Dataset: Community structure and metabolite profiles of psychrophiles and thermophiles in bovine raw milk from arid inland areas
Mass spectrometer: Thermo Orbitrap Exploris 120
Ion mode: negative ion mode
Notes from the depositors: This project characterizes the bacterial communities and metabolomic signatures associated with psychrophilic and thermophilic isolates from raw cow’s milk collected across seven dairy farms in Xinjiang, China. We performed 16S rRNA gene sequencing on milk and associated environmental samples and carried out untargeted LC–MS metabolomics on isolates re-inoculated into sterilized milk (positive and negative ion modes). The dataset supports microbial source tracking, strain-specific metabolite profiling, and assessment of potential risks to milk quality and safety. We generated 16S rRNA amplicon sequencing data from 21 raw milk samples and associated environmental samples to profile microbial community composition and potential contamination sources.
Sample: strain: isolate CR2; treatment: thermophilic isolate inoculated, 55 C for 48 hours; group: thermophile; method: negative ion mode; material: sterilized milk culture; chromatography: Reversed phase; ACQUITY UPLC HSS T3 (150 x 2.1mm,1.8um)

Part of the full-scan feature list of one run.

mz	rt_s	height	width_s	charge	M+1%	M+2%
215.1293	252	2.2e4	11	-	-	-
390.2140	252	1.4e5	2	1	23	-
180.9897	252	5.5e4	6	-	-	-
395.2070	252	4.8e4	3	-	-	-
457.1759	252	3.4e4	2	1	22	-
615.2710	252	2.5e4	3	1	47	-
194.9179	252	2.3e4	9	-	-	-
268.0687	252	2.0e4	2	-	-	-
427.1437	253	2.6e5	2	1	32	13
117.9290	253	1.9e5	9	-	-	-
386.9704	253	1.7e5	25	1	30	21
363.1948	253	1.2e5	2	1	26	38
395.1918	253	3.8e4	3	1	39	-
527.0972	253	2.3e4	3	-	-	-
431.1926	253	2.0e4	2	-	-	-
501.2717	253	1.9e4	2	-	-	-
194.8944	253	2.7e4	7	-	-	-
134.8950	253	2.5e5	35	-	-	-
491.1206	253	1.6e5	3	1	26	-
240.9947	253	8.7e4	2	-	-	-
415.1983	253	5.8e4	2	1	26	-
461.1110	253	4.2e4	2	1	30	-
609.0573	253	3.5e4	3	1	33	-
342.1017	253	2.6e4	2	-	-	-
554.1164	253	2.0e4	3	-	-	-
239.1294	254	1.9e5	2	1	14	-
100.9339	254	7.7e4	28	-	-	-
195.1395	254	7.1e4	2	-	-	-
417.2140	254	3.9e4	3	1	27	-
387.1150	254	5.1e4	4	-	-	-
643.1901	254	3.8e4	3	1	42	-
339.1819	255	2.4e4	12	-	-	-
318.9056	255	1.9e4	3	-	-	-
775.2112	255	1.8e4	2	-	-	-
316.9085	255	1.8e4	2	-	-	-
199.0980	255	2.7e4	5	-	-	-
687.1952	255	2.2e4	2	1	49	-
224.0569	255	1.9e4	3	-	-	-
209.1551	256	1.8e4	3	-	-	-
129.0560	256	1.2e5	4	-	-	-
355.0203	256	2.2e4	21	-	-	-
329.0667	256	2.0e4	2	-	-	-
221.0824	257	3.9e4	2	-	-	-
124.0408	257	3.7e4	63	-	-	-
302.1040	257	2.2e4	2	-	-	-
339.2294	257	1.8e5	2	1	21	-
117.9290	257	1.7e5	7	-	-	-
236.0967	257	1.1e5	2	1	12	-
257.1764	257	7.1e4	3	1	18	-
331.2499	257	6.2e4	2	1	16	-
439.1551	257	3.5e4	2	-	-	-
213.1500	257	3.1e4	2	-	-	-
654.2013	257	3.0e4	2	1	52	-
230.9867	258	4.2e4	4	-	-	-
106.0414	258	2.0e4	1	-	-	-
275.0966	258	3.9e4	2	-	-	-
294.9828	258	3.0e4	3	-	-	-
323.1872	259	7.6e4	13	-	-	-
341.2453	259	2.9e4	2	1	26	-
129.0560	259	1.0e5	6	-	-	-
253.1452	259	5.6e4	3	-	-	-
282.0778	259	1.7e4	2	-	-	-
204.9470	260	3.7e4	3	-	-	-
206.9441	260	2.9e4	2	-	-	-
467.2143	260	4.4e4	2	1	22	-
187.1343	261	2.0e4	4	-	-	-
429.1597	261	4.8e4	2	1	30	-
365.2105	261	2.9e4	2	-	-	-
392.2298	261	2.8e4	2	1	34	-
273.0807	261	2.1e4	2	-	-	-
459.0847	261	4.3e4	2	-	-	-
124.0407	262	4.4e4	71	-	-	-
143.1081	262	3.3e4	3	-	-	-
533.2252	262	5.4e4	2	1	32	-
101.0247	262	9.6e4	23	-	-	-
349.0233	262	2.1e4	2	-	-	-
267.1244	263	4.0e4	3	-	-	-
675.1588	263	2.5e4	2	-	-	-
303.1457	263	2.2e5	2	1	17	-
185.0823	263	1.5e5	2	1	12	-
403.0709	263	5.7e4	2	1	23	-
241.1451	263	2.7e4	8	-	-	-
157.0873	263	2.2e4	2	-	-	-
201.0772	263	1.8e4	2	-	-	-
294.9829	264	3.4e4	3	-	-	-
385.1332	264	6.1e4	3	1	24	11
535.0686	264	2.1e4	3	-	-	-
400.0471	264	2.0e4	2	-	-	-
307.1925	265	2.3e4	4	-	-	-
180.0317	265	2.0e4	4	-	-	-
321.1847	265	2.0e4	2	-	-	-
353.1956	265	1.8e4	3	-	-	-
425.1281	265	4.3e4	4	1	32	-
230.9867	265	3.2e4	4	-	-	-
130.0877	265	8.2e4	30	-	-	-
775.2113	265	3.5e4	3	1	37	-
361.1795	265	2.7e4	4	-	-	-
275.0966	266	7.6e4	2	-	-	-
237.1501	266	2.2e4	2	-	-	-
514.2858	266	1.9e4	2	-	-	-
149.0122	266	1.5e5	2	1	8	-
199.1345	266	2.5e4	6	-	-	-
379.1670	266	1.8e4	2	-	-	-
117.9290	266	1.4e5	5	-	-	-
281.1414	266	1.8e4	2	-	-	-
388.1985	267	3.1e4	5	-	-	-
461.0979	267	5.0e4	20	-	-	-
733.2014	267	3.1e4	2	1	31	-
583.3620	268	4.1e4	7	1	43	-
225.1502	268	5.2e4	3	-	-	-
288.0445	268	6.3e4	26	-	-	-
295.1558	268	2.1e4	3	-	-	-
223.0290	268	2.8e4	4	-	-	-
409.1774	268	2.3e4	2	-	-	-
252.0740	269	4.3e4	2	-	-	-
213.1136	269	1.9e4	4	-	-	-
207.1031	269	1.9e4	3	-	-	-
323.0219	269	2.9e5	24	1	19	-
404.9810	269	5.2e4	25	1	32	-
129.0561	269	9.3e4	6	-	-	-
213.0563	269	3.8e4	5	-	-	-
343.2133	269	3.3e4	5	-	-	-
350.0407	270	1.2e5	27	1	22	-
326.0190	270	2.4e4	10	-	-	-
219.9844	270	1.9e4	2	-	-	-
111.0203	270	6.2e4	12	-	-	-
154.9475	270	2.8e4	28	-	-	-
609.2604	270	1.9e4	7	-	-	-
431.1357	270	2.3e4	2	-	-	-
325.0188	271	1.2e5	25	-	-	-
130.0877	271	9.1e4	13	1	9	-
335.0466	271	5.1e4	26	-	-	-
236.9798	271	4.6e4	7	-	-	-
289.0415	271	4.3e4	26	-	-	-
117.9290	271	1.5e5	5	-	-	-
344.9796	271	3.5e4	2	-	-	-
273.0446	271	3.4e4	2	-	-	-
387.1575	271	3.1e4	2	-	-	-
423.1336	271	2.1e4	2	-	-	-
100.9340	271	1.0e5	11	-	-	-
583.2206	271	2.9e4	2	1	43	-
101.0248	271	9.2e4	7	-	-	-
523.0975	271	6.4e4	2	1	22	-
539.1467	271	2.9e4	3	1	33	-
280.9836	271	2.3e4	3	-	-	-
206.0623	272	6.3e4	2	2	19	-
255.0797	272	2.1e4	7	-	-	-
328.7996	272	4.3e4	2	-	-	-
326.8027	272	2.5e4	2	-	-	-
330.7968	272	2.2e4	2	-	-	-
493.1363	272	2.0e4	2	-	-	-
309.1716	273	2.8e4	2	-	-	-
427.1440	273	2.1e4	6	-	-	-
285.1350	273	2.4e4	3	-	-	-
117.9290	273	1.6e5	2	-	-	-
353.2341	273	2.0e4	6	-	-	-
271.1922	274	5.8e4	4	1	22	-
361.0361	274	3.9e4	2	1	29	-
101.0248	274	8.2e4	4	1	11	-
619.2628	274	7.8e4	2	1	29	8
312.1250	274	3.5e4	3	-	-	-
342.9343	274	1.9e4	2	-	-	-
344.9317	274	1.8e4	2	-	-	-
270.0778	274	2.8e4	2	-	-	-
100.9339	274	1.1e5	3	-	-	-
226.9665	274	2.5e4	31	-	-	-
168.0307	274	2.1e4	3	-	-	-
182.9891	275	2.2e4	14	-	-	-
413.1253	275	1.7e4	3	-	-	-
179.0354	275	1.2e5	3	1	7	-
392.2300	275	4.2e4	3	1	18	-
429.1596	275	3.7e4	3	1	30	-
151.0405	276	4.1e4	3	-	-	-
365.2108	276	2.8e4	3	-	-	-
459.1309	276	2.7e4	2	-	-	-
351.2183	276	2.5e4	6	-	-	-
269.0862	276	2.0e4	2	-	-	-
283.1922	276	6.2e4	3	1	20	-
241.1452	276	2.2e4	6	-	-	-
194.8945	276	2.2e4	3	-	-	-
305.0167	276	1.9e4	2	-	-	-
263.0576	276	1.8e4	2	-	-	-
348.2398	277	3.2e4	2	-	-	-
323.1177	277	2.3e4	2	-	-	-
244.9088	277	1.8e4	2	-	-	-
223.1344	277	5.8e4	2	1	19	-
116.9321	277	2.6e4	1	-	-	-
354.9581	277	1.9e4	9	-	-	-
309.1716	278	9.0e4	2	1	20	-
335.0534	278	4.5e4	2	-	-	-
223.0290	278	3.4e4	3	-	-	-
129.0561	278	1.0e5	10	-	-	-
435.1669	278	2.2e4	2	-	-	-
351.0185	278	1.8e4	2	-	-	-
593.1318	278	1.9e4	2	-	-	-
466.1004	278	1.8e4	2	-	-	-
403.1043	278	9.8e4	2	1	31	-
285.0411	278	3.8e4	3	-	-	-
521.0405	278	1.8e4	2	-	-	-
315.0518	279	7.6e4	3	1	21	-
